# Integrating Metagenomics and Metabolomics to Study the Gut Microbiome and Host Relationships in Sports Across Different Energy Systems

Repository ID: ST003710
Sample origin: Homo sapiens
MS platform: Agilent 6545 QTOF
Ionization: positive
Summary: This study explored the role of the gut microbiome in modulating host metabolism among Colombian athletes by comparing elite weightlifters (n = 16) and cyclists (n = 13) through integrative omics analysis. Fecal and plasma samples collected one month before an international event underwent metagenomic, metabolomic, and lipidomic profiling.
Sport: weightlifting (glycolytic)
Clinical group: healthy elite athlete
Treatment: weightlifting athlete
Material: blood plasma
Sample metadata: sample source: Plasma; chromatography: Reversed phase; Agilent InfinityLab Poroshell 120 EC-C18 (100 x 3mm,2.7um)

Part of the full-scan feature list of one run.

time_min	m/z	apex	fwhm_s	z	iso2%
17.21	772.621	9.8e3	5	-	-
17.25	617.476	9.6e4	15	1	-
17.28	880.478	2.9e4	87	1	-
17.30	838.237	1.2e4	58	-	-
17.31	776.233	1.6e4	6	1	55
17.33	593.477	9.9e3	20	-	-
17.35	149.023	3.2e5	5	1	-
17.35	413.268	2.8e4	5	1	-
17.35	121.029	2.6e4	5	-	-
17.35	391.285	2.2e4	5	-	-
17.35	167.034	1.6e4	4	-	-
17.35	854.573	1.1e4	22	-	-
17.36	121.051	2.2e4	170	-	-
17.36	568.429	1.6e4	5	1	-
17.40	833.304	4.4e4	15	-	-
17.40	619.491	3.4e4	10	1	-
17.40	473.319	2.3e4	4	-	-
17.41	547.521	1.9e4	8	1	-
17.41	393.298	9.6e3	5	-	-
17.43	832.242	5.0e5	57	1	67
17.43	882.489	1.1e4	76	-	-
17.44	332.332	1.3e4	179	-	-
17.44	312.327	1.0e4	5	-	-
17.46	628.376	1.0e4	26	1	-
17.46	908.508	9.9e3	44	-	-
17.49	429.089	1.3e4	10	-	-
17.51	776.234	3.1e5	6	1	57
17.51	371.102	4.6e4	6	1	22
17.51	355.071	3.2e4	10	1	25
17.51	445.121	2.4e4	6	1	31
17.51	223.064	1.2e4	6	-	-
17.51	781.189	1.1e4	6	1	55
17.53	338.345	1.5e6	6	-	-
17.53	339.347	6.4e5	4	1	1
17.53	675.679	2.2e5	4	1	13
17.53	321.316	7.9e4	5	1	3
17.53	304.301	2.0e4	169	-	-
17.53	303.305	1.8e4	5	-	-
17.53	254.249	1.6e4	5	-	-
17.53	226.218	1.6e4	4	-	-
17.53	282.280	1.5e4	5	-	-
17.53	114.092	1.5e4	4	-	-
17.53	212.202	1.5e4	6	-	-
17.53	198.186	1.4e4	5	-	-
17.53	184.170	1.4e4	5	-	-
17.53	268.264	1.4e4	5	-	-
17.53	142.123	1.3e4	4	-	-
17.53	156.139	1.3e4	4	-	-
17.53	128.107	1.2e4	5	-	-
17.53	240.233	1.2e4	6	-	-
17.53	170.154	1.2e4	4	-	-
17.53	296.295	1.1e4	4	-	-
17.53	97.101	9.1e3	6	-	-
17.63	459.304	7.7e4	5	1	-
17.63	476.330	1.4e4	5	1	-
17.63	403.240	1.4e4	5	1	-
17.68	416.037	1.3e4	12	-	-
17.68	579.499	1.0e4	6	1	-
17.69	774.600	1.0e4	29	1	-
17.71	536.167	4.0e5	11	1	33
17.71	519.140	7.6e4	11	1	35
17.71	503.108	6.9e4	12	1	34
17.71	281.052	6.1e4	11	1	16
17.71	809.589	5.1e4	25	-	-
17.71	415.037	2.7e4	12	-	-
17.71	834.601	2.2e4	23	-	-
17.71	702.215	1.5e4	4	1	52
17.71	341.018	1.0e4	12	1	-
17.73	788.612	7.5e4	30	-	-
17.73	767.579	3.0e4	27	-	-
17.73	818.606	1.1e4	26	1	-
17.73	221.085	9.2e3	56	-	-
17.74	149.045	1.5e4	13	-	-
17.74	746.571	1.3e4	29	-	-
17.76	786.603	5.0e5	30	-	-
17.76	785.590	2.5e5	28	-	-
17.76	808.586	1.1e5	25	-	-
17.76	832.586	2.7e4	22	1	-
17.76	820.620	9.7e3	23	1	-
17.77	761.589	1.4e5	30	1	-
17.77	768.591	6.4e4	28	1	29
17.77	785.651	3.3e4	31	-	-
17.77	742.576	2.2e4	30	-	-
17.77	792.591	1.9e4	25	1	-
17.77	822.541	1.0e4	21	-	-
17.77	830.568	9.6e3	20	-	-
17.79	766.576	6.2e4	25	-	-
17.79	794.607	3.3e4	29	1	-
17.79	796.528	2.2e4	21	1	-
17.81	784.587	6.0e5	28	-	-
17.81	804.554	9.0e4	17	1	-
17.81	786.662	5.8e4	31	-	-
17.81	619.492	3.4e4	16	1	12
17.81	744.589	2.4e4	35	1	-
17.81	797.624	9.4e3	29	1	-
17.82	787.606	2.2e5	30	-	-
17.82	789.617	2.1e4	31	-	-
17.82	820.528	1.6e4	16	1	-
17.82	790.575	1.2e4	28	1	-
17.84	782.573	9.7e5	25	1	-
17.84	281.248	1.5e4	10	1	-
17.84	743.580	1.1e4	30	-	-
17.87	369.352	1.3e4	34	-	-
17.87	637.469	1.2e4	8	2	-
17.89	85.941	1.3e4	20	-	-
17.91	98.961	5.7e4	24	-	-
17.91	116.972	1.1e4	25	-	-
17.92	100.957	2.4e4	23	-	-
17.94	615.456	1.5e4	8	2	-
17.94	77.941	1.3e4	24	-	-
17.94	860.498	1.1e4	17	1	60
17.96	57.935	1.3e4	22	-	-
17.97	884.497	9.2e3	18	1	-
18.02	75.946	3.1e4	24	-	-
18.02	593.443	1.2e4	9	2	-
18.06	478.330	1.2e4	20	1	-
18.91	453.785	2.0e4	38	1	-
18.96	408.787	9.5e3	42	-	-
19.01	71.929	3.8e4	80	-	-
19.09	89.940	1.6e4	85	-	-
19.11	363.789	9.1e3	56	-	-
19.41	97.953	9.2e3	35	-	-
19.43	81.938	3.5e4	59	-	-
19.49	72.937	2.6e5	65	1	-
19.49	113.964	1.8e4	58	-	-
19.49	190.872	1.4e4	27	1	-
19.49	106.942	1.4e4	47	-	-
19.51	105.935	3.3e4	69	-	-
19.52	99.948	1.1e5	56	-	-
19.52	90.948	7.0e4	62	-	-
19.52	73.945	4.2e4	77	-	-
19.54	88.932	4.4e4	58	-	-
19.54	246.862	1.3e4	26	-	-
19.56	55.935	2.1e4	73	1	-
19.61	70.942	1.8e4	62	-	-
19.61	87.924	9.4e3	74	-	-
